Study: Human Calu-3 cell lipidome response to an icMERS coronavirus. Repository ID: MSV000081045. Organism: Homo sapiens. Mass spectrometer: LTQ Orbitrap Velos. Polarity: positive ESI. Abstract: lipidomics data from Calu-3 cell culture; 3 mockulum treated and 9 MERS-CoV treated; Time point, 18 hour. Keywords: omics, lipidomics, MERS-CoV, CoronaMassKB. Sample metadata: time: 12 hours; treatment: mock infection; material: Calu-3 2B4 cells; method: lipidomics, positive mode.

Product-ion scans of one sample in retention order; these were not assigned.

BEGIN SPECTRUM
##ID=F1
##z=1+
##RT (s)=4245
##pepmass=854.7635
{184.078, 5}
{509.532, 15}
{510.574, 23}
{570.580, 9}
{571.577, 25}
{572.606, 50}
{573.587, 40}
{574.576, 22}
{575.613, 16}
{576.616, 8}
{577.640, 8}
{578.704, 6}
{597.618, 39}
{598.606, 100}
{599.598, 83}
{600.580, 48}
{601.577, 29}
{626.609, 16}
{627.645, 9}
{796.717, 9}
{838.044, 21}
{838.873, 13}
END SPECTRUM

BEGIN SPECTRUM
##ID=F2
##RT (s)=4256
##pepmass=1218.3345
{609.138, 100}
{609.872, 98}
{610.620, 54}
END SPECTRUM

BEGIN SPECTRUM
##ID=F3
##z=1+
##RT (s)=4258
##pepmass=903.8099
{552.616, 7}
{553.645, 8}
{554.627, 5}
{577.653, 8}
{578.645, 16}
{579.659, 15}
{580.635, 11}
{601.675, 8}
{602.662, 14}
{603.666, 22}
{604.670, 23}
{605.680, 9}
{606.660, 11}
{628.672, 12}
{629.688, 26}
{630.680, 25}
{868.918, 12}
{886.178, 16}
{886.936, 100}
END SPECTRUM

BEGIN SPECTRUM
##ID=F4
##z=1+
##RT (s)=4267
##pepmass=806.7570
{184.073, 100}
{185.077, 15}
{186.077, 6}
{217.122, 6}
{267.268, 22}
{268.272, 14}
{535.475, 7}
{806.746, 5}
END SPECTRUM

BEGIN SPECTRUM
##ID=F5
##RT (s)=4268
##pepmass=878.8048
{95.085, 6}
{109.101, 4}
{184.074, 7}
{265.253, 9}
{266.256, 8}
{577.519, 28}
{578.523, 94}
{579.526, 100}
{580.529, 15}
{603.535, 11}
{604.539, 42}
{605.541, 52}
{606.546, 9}
END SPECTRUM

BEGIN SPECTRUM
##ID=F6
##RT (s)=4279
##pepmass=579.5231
{123.106, 9}
{135.115, 14}
{136.114, 5}
{137.105, 10}
{149.141, 10}
{151.155, 9}
{163.148, 6}
{165.155, 9}
{221.254, 6}
{239.276, 56}
{240.260, 39}
{247.267, 23}
{248.274, 23}
{265.300, 100}
{266.288, 97}
{267.272, 14}
{313.331, 16}
{314.348, 19}
{321.343, 16}
{322.342, 21}
{504.617, 19}
{522.635, 5}
END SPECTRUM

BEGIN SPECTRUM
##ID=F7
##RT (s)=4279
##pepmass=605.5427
{135.046, 10}
{137.039, 4}
{149.067, 8}
{151.109, 6}
{163.104, 5}
{165.090, 5}
{247.208, 22}
{248.230, 16}
{265.239, 100}
{266.228, 72}
{267.222, 15}
{293.250, 6}
{321.298, 20}
{322.277, 19}
{323.367, 5}
{339.325, 12}
{340.306, 15}
{341.302, 6}
{530.557, 21}
{531.556, 8}
{548.589, 5}
END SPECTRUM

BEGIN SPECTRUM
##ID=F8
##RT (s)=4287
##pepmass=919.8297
{577.617, 13}
{589.790, 8}
{590.676, 20}
{591.679, 14}
{603.659, 6}
{619.635, 6}
{620.734, 6}
{635.654, 9}
{636.723, 14}
{637.649, 8}
{649.639, 7}
{650.654, 8}
{653.765, 5}
{663.765, 11}
{807.848, 11}
{859.823, 10}
{861.112, 7}
{863.873, 100}
{883.948, 6}
{901.070, 12}
{901.999, 29}
{903.028, 10}
END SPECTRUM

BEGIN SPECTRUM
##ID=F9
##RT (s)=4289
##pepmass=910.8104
{311.292, 5}
{312.200, 5}
{563.619, 34}
{564.618, 100}
{565.608, 85}
{610.633, 10}
{611.667, 12}
{624.582, 5}
{625.576, 14}
{626.586, 26}
{627.580, 26}
{628.677, 8}
{651.627, 10}
{652.612, 24}
{653.623, 34}
{892.987, 9}
{893.858, 85}
END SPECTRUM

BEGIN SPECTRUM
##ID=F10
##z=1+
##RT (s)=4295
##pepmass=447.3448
{85.035, 25}
{99.023, 19}
{141.063, 79}
{148.924, 9}
{289.056, 100}
{307.164, 36}
{429.360, 6}
END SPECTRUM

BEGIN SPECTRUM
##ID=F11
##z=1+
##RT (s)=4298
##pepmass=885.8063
{537.625, 29}
{538.609, 44}
{564.639, 5}
{601.619, 10}
{603.642, 4}
{611.622, 10}
{612.621, 24}
{626.630, 9}
{628.623, 5}
{629.612, 8}
{868.171, 22}
{868.889, 100}
END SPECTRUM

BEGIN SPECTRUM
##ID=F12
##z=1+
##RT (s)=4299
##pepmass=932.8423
{579.683, 7}
{599.621, 10}
{601.645, 17}
{605.678, 11}
{606.693, 9}
{607.678, 14}
{608.662, 11}
{623.685, 8}
{625.648, 7}
{627.674, 53}
{629.659, 21}
{630.688, 24}
{631.703, 24}
{632.699, 18}
{633.717, 15}
{649.660, 100}
{651.683, 80}
{658.798, 9}
{677.693, 38}
{897.972, 14}
{915.027, 24}
{915.974, 79}
END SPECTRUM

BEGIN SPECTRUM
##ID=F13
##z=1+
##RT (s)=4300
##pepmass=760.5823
{183.959, 100}
{741.819, 5}
{742.855, 7}
END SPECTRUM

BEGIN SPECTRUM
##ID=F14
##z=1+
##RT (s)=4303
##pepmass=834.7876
{184.073, 100}
{185.077, 19}
{186.078, 5}
{563.499, 5}
{612.605, 4}
END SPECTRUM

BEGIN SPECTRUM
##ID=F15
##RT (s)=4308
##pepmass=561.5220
{121.017, 11}
{123.027, 13}
{135.011, 20}
{137.069, 10}
{149.121, 13}
{151.060, 10}
{163.089, 15}
{165.102, 8}
{177.104, 15}
{191.145, 13}
{205.164, 10}
{207.184, 8}
{209.142, 6}
{219.144, 11}
{237.206, 8}
{279.288, 10}
{289.299, 54}
{295.338, 10}
{305.360, 9}
{307.312, 100}
{543.008, 7}
{543.670, 42}
END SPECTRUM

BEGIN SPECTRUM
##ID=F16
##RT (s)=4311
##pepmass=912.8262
{315.382, 5}
{563.605, 11}
{564.649, 28}
{565.646, 27}
{579.674, 6}
{580.695, 6}
{600.674, 8}
{601.615, 8}
{612.644, 11}
{613.664, 13}
{626.635, 6}
{627.643, 19}
{628.666, 23}
{629.665, 20}
{630.741, 4}
{653.660, 6}
{654.695, 8}
{655.694, 11}
{656.667, 6}
{894.005, 6}
{895.009, 21}
{895.927, 100}
END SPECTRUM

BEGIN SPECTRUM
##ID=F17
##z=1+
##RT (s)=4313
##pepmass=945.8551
{96.089, 5}
{110.104, 5}
{123.115, 5}
{152.188, 5}
{309.279, 100}
{310.281, 21}
{311.294, 66}
{312.297, 11}
{323.293, 9}
{396.346, 7}
{521.023, 5}
{525.612, 5}
{551.673, 5}
{563.254, 6}
{592.305, 5}
{607.408, 6}
{614.502, 5}
{660.592, 9}
{661.598, 7}
{662.608, 25}
{663.614, 15}
{900.976, 5}
END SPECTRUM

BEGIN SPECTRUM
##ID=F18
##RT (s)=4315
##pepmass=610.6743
{591.810, 100}
{592.845, 5}
END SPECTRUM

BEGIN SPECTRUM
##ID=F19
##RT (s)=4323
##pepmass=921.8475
{565.689, 8}
{577.671, 20}
{579.617, 18}
{589.667, 15}
{591.622, 14}
{592.665, 30}
{593.639, 34}
{594.630, 9}
{605.629, 22}
{620.769, 16}
{621.803, 18}
{622.773, 25}
{637.634, 9}
{638.672, 9}
{639.655, 23}
{809.875, 13}
{861.781, 9}
{863.661, 9}
{865.822, 100}
{903.128, 10}
{903.985, 42}
{905.001, 18}
END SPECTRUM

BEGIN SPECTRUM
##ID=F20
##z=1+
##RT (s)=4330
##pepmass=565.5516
{113.077, 18}
{123.070, 17}
{127.007, 26}
{141.010, 29}
{151.129, 16}
{155.056, 43}
{169.126, 31}
{183.144, 28}
{225.192, 31}
{239.206, 33}
{253.273, 46}
{263.318, 23}
{267.219, 19}
{281.225, 100}
{291.272, 32}
{297.344, 36}
{308.321, 19}
{309.282, 98}
{325.358, 36}
{505.512, 16}
{547.503, 73}
{548.485, 28}
END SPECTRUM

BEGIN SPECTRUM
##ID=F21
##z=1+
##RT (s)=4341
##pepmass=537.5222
{99.003, 12}
{113.039, 10}
{123.046, 7}
{127.042, 16}
{137.079, 5}
{141.081, 22}
{151.176, 6}
{155.077, 27}
{169.042, 16}
{179.084, 4}
{225.200, 44}
{239.278, 15}
{253.258, 4}
{257.283, 7}
{263.296, 37}
{281.240, 100}
{282.327, 11}
{297.318, 48}
{504.341, 8}
{519.547, 14}
{520.227, 14}
END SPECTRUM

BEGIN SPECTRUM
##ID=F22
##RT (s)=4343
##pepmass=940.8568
{315.328, 4}
{591.728, 11}
{592.715, 32}
{593.693, 28}
{607.617, 4}
{640.714, 9}
{641.698, 10}
{653.687, 4}
{655.722, 8}
{656.699, 4}
{922.019, 5}
{923.148, 14}
{923.976, 100}
END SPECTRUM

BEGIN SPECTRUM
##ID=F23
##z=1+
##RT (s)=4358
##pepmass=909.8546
{577.649, 4}
{578.671, 11}
{579.658, 25}
{580.646, 20}
{581.654, 12}
{582.679, 7}
{605.692, 10}
{606.687, 54}
{607.691, 100}
{608.671, 92}
{609.672, 39}
{610.679, 31}
{634.697, 11}
{635.697, 23}
{636.690, 20}
{892.956, 14}
END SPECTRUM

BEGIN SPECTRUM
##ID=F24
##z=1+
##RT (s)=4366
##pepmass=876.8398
{575.601, 6}
{577.591, 100}
{603.595, 52}
{605.630, 5}
{859.857, 17}
END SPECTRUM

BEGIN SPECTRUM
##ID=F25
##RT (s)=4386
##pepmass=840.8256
{356.675, 9}
{539.738, 12}
{552.704, 7}
{553.767, 11}
{565.658, 7}
{566.898, 30}
{567.781, 51}
{585.694, 7}
{588.781, 7}
{635.811, 7}
{728.948, 5}
{752.899, 7}
{780.853, 25}
{781.858, 18}
{782.885, 16}
{796.615, 10}
{798.744, 8}
{804.799, 11}
{805.793, 9}
{809.108, 9}
{822.881, 100}
{823.884, 47}
END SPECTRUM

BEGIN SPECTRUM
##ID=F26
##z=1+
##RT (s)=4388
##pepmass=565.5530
{113.066, 18}
{123.080, 15}
{125.143, 6}
{127.015, 29}
{137.034, 12}
{141.094, 22}
{155.112, 23}
{169.134, 35}
{183.124, 26}
{197.221, 18}
{211.220, 13}
{225.222, 11}
{239.227, 21}
{253.286, 58}
{257.273, 10}
{267.320, 6}
{281.306, 46}
{297.331, 44}
{309.300, 100}
{327.391, 6}
{546.406, 6}
{547.570, 7}
END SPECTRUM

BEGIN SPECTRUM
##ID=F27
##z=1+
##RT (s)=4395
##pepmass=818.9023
{184.074, 1}
{506.567, 3}
{507.571, 1}
{534.598, 2}
{535.602, 1}
{562.630, 6}
{563.633, 3}
{590.661, 2}
{591.664, 1}
{800.898, 4}
{801.902, 2}
{802.901, 1}
{818.907, 100}
END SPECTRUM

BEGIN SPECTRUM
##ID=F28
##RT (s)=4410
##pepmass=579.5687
{239.174, 15}
{240.296, 5}
{265.241, 8}
{266.231, 6}
{267.243, 9}
{268.279, 6}
{282.316, 6}
{296.351, 12}
{338.415, 33}
{352.424, 9}
{519.562, 5}
{521.399, 5}
{560.738, 6}
{561.581, 26}
{562.701, 100}
END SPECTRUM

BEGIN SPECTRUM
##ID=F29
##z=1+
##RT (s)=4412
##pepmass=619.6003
{135.034, 6}
{149.084, 9}
{151.146, 7}
{165.121, 7}
{177.106, 6}
{179.125, 6}
{191.136, 8}
{205.154, 6}
{219.185, 7}
{233.197, 8}
{247.242, 8}
{261.291, 6}
{281.236, 7}
{289.314, 7}
{297.286, 6}
{335.391, 10}
{337.348, 6}
{345.406, 57}
{363.407, 100}
{373.430, 14}
{391.450, 30}
{601.675, 11}
END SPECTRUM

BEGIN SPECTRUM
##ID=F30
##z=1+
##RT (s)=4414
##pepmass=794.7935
{95.085, 6}
{184.073, 100}
{271.263, 8}
{297.279, 12}
{299.295, 9}
{311.294, 7}
{325.310, 27}
{339.326, 10}
{353.341, 37}
{367.356, 8}
{381.373, 21}
{395.391, 7}
{409.405, 12}
{423.421, 12}
{425.434, 5}
{437.437, 7}
{451.451, 20}
{465.465, 9}
{479.482, 34}
{493.497, 11}
{507.513, 26}
{535.544, 10}
END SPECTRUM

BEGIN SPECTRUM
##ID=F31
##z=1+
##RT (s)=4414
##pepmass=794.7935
{297.302, 17}
{311.347, 10}
{325.363, 47}
{339.385, 18}
{353.398, 67}
{367.408, 14}
{381.431, 43}
{395.464, 14}
{409.479, 31}
{423.491, 36}
{437.519, 20}
{451.549, 62}
{465.559, 22}
{479.585, 100}
{493.593, 27}
{507.611, 87}
{521.630, 19}
{523.613, 5}
{535.636, 35}
{549.642, 6}
{653.676, 4}
{776.821, 6}
END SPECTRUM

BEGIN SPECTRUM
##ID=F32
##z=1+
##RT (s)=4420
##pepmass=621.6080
{155.044, 27}
{169.175, 26}
{183.203, 28}
{211.124, 23}
{225.208, 26}
{282.336, 24}
{297.338, 24}
{309.265, 31}
{319.391, 26}
{320.392, 26}
{337.331, 39}
{338.325, 39}
{345.423, 32}
{346.364, 53}
{347.373, 35}
{363.370, 66}
{364.395, 100}
{365.443, 39}
{374.395, 26}
{391.375, 30}
{392.394, 52}
{603.588, 65}
END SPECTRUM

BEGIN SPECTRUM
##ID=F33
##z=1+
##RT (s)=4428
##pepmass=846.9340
{534.598, 5}
{535.602, 2}
{562.629, 1}
{576.646, 1}
{590.661, 8}
{591.664, 3}
{594.656, 1}
{828.929, 4}
{829.932, 2}
{830.933, 1}
{846.937, 100}
END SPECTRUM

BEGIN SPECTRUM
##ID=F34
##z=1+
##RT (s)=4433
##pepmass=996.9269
{109.122, 33}
{125.002, 32}
{125.099, 37}
{139.019, 32}
{185.195, 34}
{330.728, 46}
{388.917, 31}
{388.955, 39}
{469.399, 42}
{572.010, 34}
{627.532, 47}
{634.686, 45}
{659.349, 47}
{692.840, 38}
{700.352, 40}
{745.503, 100}
{759.471, 36}
{772.761, 35}
{840.106, 38}
{914.684, 44}
{979.042, 67}
{990.019, 36}
END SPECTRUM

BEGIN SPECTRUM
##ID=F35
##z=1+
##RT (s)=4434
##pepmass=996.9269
{627.678, 6}
{629.726, 6}
{647.798, 41}
{649.867, 9}
{650.746, 26}
{651.731, 28}
{697.662, 7}
{713.746, 7}
{714.789, 7}
{723.724, 18}
{739.787, 6}
{912.014, 25}
{923.197, 6}
{937.022, 15}
{938.964, 19}
{978.974, 59}
{980.013, 100}
END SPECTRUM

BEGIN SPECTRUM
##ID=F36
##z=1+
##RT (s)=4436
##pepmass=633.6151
{151.063, 8}
{163.137, 8}
{205.184, 8}
{219.122, 10}
{233.276, 9}
{239.266, 13}
{247.213, 11}
{261.313, 9}
{265.319, 12}
{295.329, 11}
{297.329, 10}
{321.393, 13}
{349.426, 13}
{359.408, 57}
{377.424, 100}
{387.458, 8}
{391.476, 32}
{559.461, 13}
{573.611, 15}
{597.666, 14}
{615.591, 91}
{616.568, 25}
END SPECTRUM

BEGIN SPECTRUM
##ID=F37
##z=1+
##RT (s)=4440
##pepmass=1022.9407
{611.715, 4}
{639.595, 5}
{653.624, 5}
{673.714, 7}
{675.677, 66}
{676.661, 7}
{677.727, 6}
{721.780, 11}
{723.798, 10}
{963.021, 5}
{1005.189, 33}
{1005.977, 100}
END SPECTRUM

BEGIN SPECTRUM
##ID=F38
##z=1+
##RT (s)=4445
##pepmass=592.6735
{574.665, 100}
END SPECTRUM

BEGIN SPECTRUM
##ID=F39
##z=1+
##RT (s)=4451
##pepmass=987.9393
{576.737, 12}
{603.673, 12}
{604.621, 42}
{605.615, 16}
{659.679, 10}
{660.865, 10}
{663.846, 9}
{687.080, 10}
{687.828, 55}
{688.763, 78}
{690.906, 17}
{714.832, 9}
{716.782, 10}
{845.418, 9}
{910.783, 10}
{927.942, 38}
{942.762, 10}
{951.862, 28}
{952.964, 9}
{956.134, 11}
{969.957, 100}
{971.038, 50}
END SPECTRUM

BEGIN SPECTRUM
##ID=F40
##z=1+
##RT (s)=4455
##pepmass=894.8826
{95.085, 47}
{109.101, 51}
{111.116, 44}
{123.117, 61}
{162.868, 32}
{184.073, 100}
{240.974, 36}
{274.039, 39}
{450.191, 44}
{629.450, 46}
{632.515, 39}
{644.583, 39}
{794.679, 44}
{877.869, 49}
END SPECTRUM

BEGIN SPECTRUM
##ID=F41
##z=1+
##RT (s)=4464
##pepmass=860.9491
{184.073, 100}
{185.077, 19}
{186.078, 6}
{860.960, 14}
END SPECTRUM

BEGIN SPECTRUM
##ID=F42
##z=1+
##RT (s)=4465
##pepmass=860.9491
{183.960, 14}
{185.037, 4}
{842.103, 4}
{843.021, 40}
{843.932, 100}
END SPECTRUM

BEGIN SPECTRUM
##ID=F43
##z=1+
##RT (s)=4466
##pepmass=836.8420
{95.086, 5}
{125.000, 6}
{148.883, 4}
{156.131, 5}
{183.118, 5}
{184.073, 100}
{777.633, 5}
{815.863, 5}
END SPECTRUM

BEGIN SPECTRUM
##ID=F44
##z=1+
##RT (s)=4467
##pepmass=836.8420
{339.318, 25}
{353.316, 13}
{367.341, 65}
{395.378, 44}
{423.412, 51}
{451.430, 76}
{465.546, 11}
{479.573, 85}
{493.600, 18}
{507.573, 100}
{521.524, 23}
{535.617, 43}
{537.603, 12}
{549.564, 16}
{551.654, 9}
{563.597, 30}
{565.550, 11}
{577.644, 14}
{777.706, 11}
{778.658, 10}
{818.989, 14}
{819.822, 11}
END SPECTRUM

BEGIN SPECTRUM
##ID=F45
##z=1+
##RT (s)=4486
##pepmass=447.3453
{85.046, 25}
{99.041, 19}
{141.022, 76}
{148.934, 8}
{289.062, 100}
{307.183, 36}
{429.408, 6}
END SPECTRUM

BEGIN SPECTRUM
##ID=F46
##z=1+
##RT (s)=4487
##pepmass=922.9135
{94.117, 31}
{109.101, 42}
{121.978, 28}
{123.117, 49}
{146.982, 38}
{165.161, 32}
{184.073, 100}
{233.849, 30}
{249.202, 31}
{269.958, 26}
{273.293, 28}
{366.108, 30}
{381.966, 28}
{391.237, 33}
{445.657, 34}
{740.666, 53}
{905.954, 56}
END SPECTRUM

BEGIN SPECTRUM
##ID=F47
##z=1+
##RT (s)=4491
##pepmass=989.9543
{577.625, 18}
{578.710, 20}
{603.695, 39}
{604.668, 44}
{605.672, 25}
{606.680, 25}
{687.782, 25}
{688.730, 33}
{689.702, 41}
{690.724, 97}
{691.900, 11}
{715.633, 18}
{716.778, 20}
{769.647, 11}
{915.983, 15}
{927.124, 8}
{929.888, 22}
{933.091, 13}
{944.135, 13}
{960.500, 10}
{971.869, 57}
{972.949, 100}
END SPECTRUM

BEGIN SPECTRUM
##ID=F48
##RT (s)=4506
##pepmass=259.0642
{59.080, 5}
{95.081, 4}
{147.083, 20}
{156.998, 9}
{169.184, 5}
{175.092, 15}
{185.079, 4}
{186.029, 6}
{187.231, 6}
{197.187, 5}
{199.163, 29}
{203.146, 6}
{215.144, 10}
{216.185, 8}
{217.063, 33}
{224.069, 7}
{227.208, 4}
{231.242, 12}
{241.110, 100}
{242.119, 16}
END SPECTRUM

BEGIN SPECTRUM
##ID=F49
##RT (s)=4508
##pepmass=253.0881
{121.085, 5}
{138.148, 8}
{139.110, 4}
{153.032, 4}
{168.982, 10}
{179.033, 5}
{192.990, 55}
{195.032, 35}
{196.195, 21}
{207.235, 9}
{211.019, 100}
{217.224, 12}
{235.164, 90}
{236.174, 19}
END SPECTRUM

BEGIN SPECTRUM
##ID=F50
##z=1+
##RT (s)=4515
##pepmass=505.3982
{417.437, 7}
{443.474, 6}
{445.312, 16}
{446.296, 6}
{447.317, 12}
{469.510, 8}
{470.449, 6}
{487.471, 100}
{488.552, 16}
{496.171, 4}
{497.053, 22}
END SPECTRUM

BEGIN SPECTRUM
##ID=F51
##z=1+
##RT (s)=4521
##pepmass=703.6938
{183.985, 91}
{197.211, 6}
{253.200, 6}
{309.286, 7}
{335.309, 6}
{339.407, 18}
{340.277, 18}
{363.385, 7}
{364.295, 50}
{365.287, 50}
{373.357, 6}
{391.409, 23}
{393.436, 11}
{401.485, 10}
{419.487, 20}
{605.675, 8}
{641.825, 7}
{643.590, 13}
{645.648, 8}
{685.621, 88}
{686.585, 21}
{703.686, 100}
END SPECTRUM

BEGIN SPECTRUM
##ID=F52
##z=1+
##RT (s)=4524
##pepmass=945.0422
{645.700, 5}
{782.690, 16}
{884.896, 8}
{926.361, 10}
{927.221, 41}
{928.056, 100}
END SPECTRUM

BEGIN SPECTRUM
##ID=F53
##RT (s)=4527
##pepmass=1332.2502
{551.611, 7}
{823.844, 4}
{1095.108, 5}
{1159.101, 7}
{1165.193, 5}
{1272.387, 11}
{1274.294, 8}
{1287.603, 4}
{1314.267, 37}
{1315.305, 100}
{1323.040, 4}
END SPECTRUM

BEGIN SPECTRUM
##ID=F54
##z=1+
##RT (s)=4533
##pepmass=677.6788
{197.199, 8}
{253.128, 10}
{375.311, 9}
{421.343, 12}
{423.165, 9}
{427.339, 11}
{450.251, 12}
{483.434, 10}
{545.557, 9}
{559.619, 9}
{589.481, 10}
{603.413, 11}
{617.504, 51}
{618.509, 23}
{619.425, 15}
{621.455, 9}
{631.626, 12}
{641.664, 27}
{642.610, 8}
{659.553, 100}
{660.620, 64}
{661.514, 52}
END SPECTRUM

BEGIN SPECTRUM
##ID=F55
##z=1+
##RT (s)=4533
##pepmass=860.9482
{184.073, 21}
{185.077, 4}
{186.078, 1}
{282.316, 3}
{296.331, 7}
{300.326, 25}
{328.357, 2}
{338.378, 2}
{352.394, 5}
{356.389, 17}
{842.941, 6}
{860.952, 100}
END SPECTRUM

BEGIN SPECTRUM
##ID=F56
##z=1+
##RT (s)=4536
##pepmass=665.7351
{552.500, 5}
{553.483, 13}
{607.820, 6}
{608.645, 21}
{609.541, 100}
{646.966, 40}
{647.888, 57}
{648.827, 23}
END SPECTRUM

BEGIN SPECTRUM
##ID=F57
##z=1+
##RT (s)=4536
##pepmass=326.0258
{222.994, 5}
{223.978, 7}
{224.979, 33}
{266.006, 41}
{266.990, 100}
END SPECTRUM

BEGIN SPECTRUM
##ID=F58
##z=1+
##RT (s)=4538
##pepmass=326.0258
{208.200, 5}
{251.243, 6}
{264.200, 4}
{265.134, 11}
{266.046, 100}
{267.120, 35}
{268.235, 14}
{280.325, 4}
{282.184, 6}
{283.324, 6}
{284.203, 10}
{289.217, 7}
{290.278, 5}
{298.302, 5}
{307.298, 41}
{308.287, 55}
{309.220, 24}
END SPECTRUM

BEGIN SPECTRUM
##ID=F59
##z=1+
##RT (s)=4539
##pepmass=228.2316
{88.026, 4}
{127.999, 88}
{142.010, 6}
{158.090, 4}
{168.061, 34}
{169.059, 10}
{170.057, 30}
{182.161, 6}
{186.106, 21}
{187.080, 18}
{192.084, 6}
{193.195, 10}
{200.084, 7}
{210.106, 100}
{211.158, 31}
END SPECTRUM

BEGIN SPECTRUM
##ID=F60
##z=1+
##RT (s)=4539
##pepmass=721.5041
{184.073, 100}
{185.077, 9}
{300.327, 9}
{310.347, 15}
{338.378, 9}
{340.393, 6}
{356.388, 10}
END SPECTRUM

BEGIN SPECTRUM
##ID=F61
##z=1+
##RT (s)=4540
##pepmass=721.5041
{184.086, 71}
{185.160, 18}
{273.308, 32}
{300.350, 81}
{507.267, 13}
{549.794, 10}
{577.691, 11}
{580.716, 11}
{594.431, 11}
{597.665, 17}
{633.241, 18}
{660.751, 12}
{661.601, 57}
{663.039, 21}
{663.838, 10}
{677.821, 13}
{685.855, 11}
{702.893, 18}
{703.720, 100}
{704.773, 44}
{705.590, 11}
{712.637, 16}
END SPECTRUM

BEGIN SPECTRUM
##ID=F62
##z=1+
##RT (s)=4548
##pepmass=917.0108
{603.793, 10}
{615.708, 7}
{617.747, 14}
{645.708, 7}
{659.785, 9}
{773.726, 6}
{782.766, 8}
{783.734, 11}
{832.783, 12}
{842.749, 8}
{855.023, 7}
{856.359, 8}
{857.001, 16}
{857.702, 16}
{858.742, 11}
{859.518, 22}
{870.978, 9}
{872.761, 8}
{881.981, 21}
{898.955, 48}
{899.924, 100}
{900.625, 12}
END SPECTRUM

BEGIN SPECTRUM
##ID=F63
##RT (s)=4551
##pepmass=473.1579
{103.075, 7}
{116.968, 8}
{195.036, 100}
{209.079, 4}
{237.083, 50}
{341.158, 4}
{361.157, 36}
{417.219, 82}
END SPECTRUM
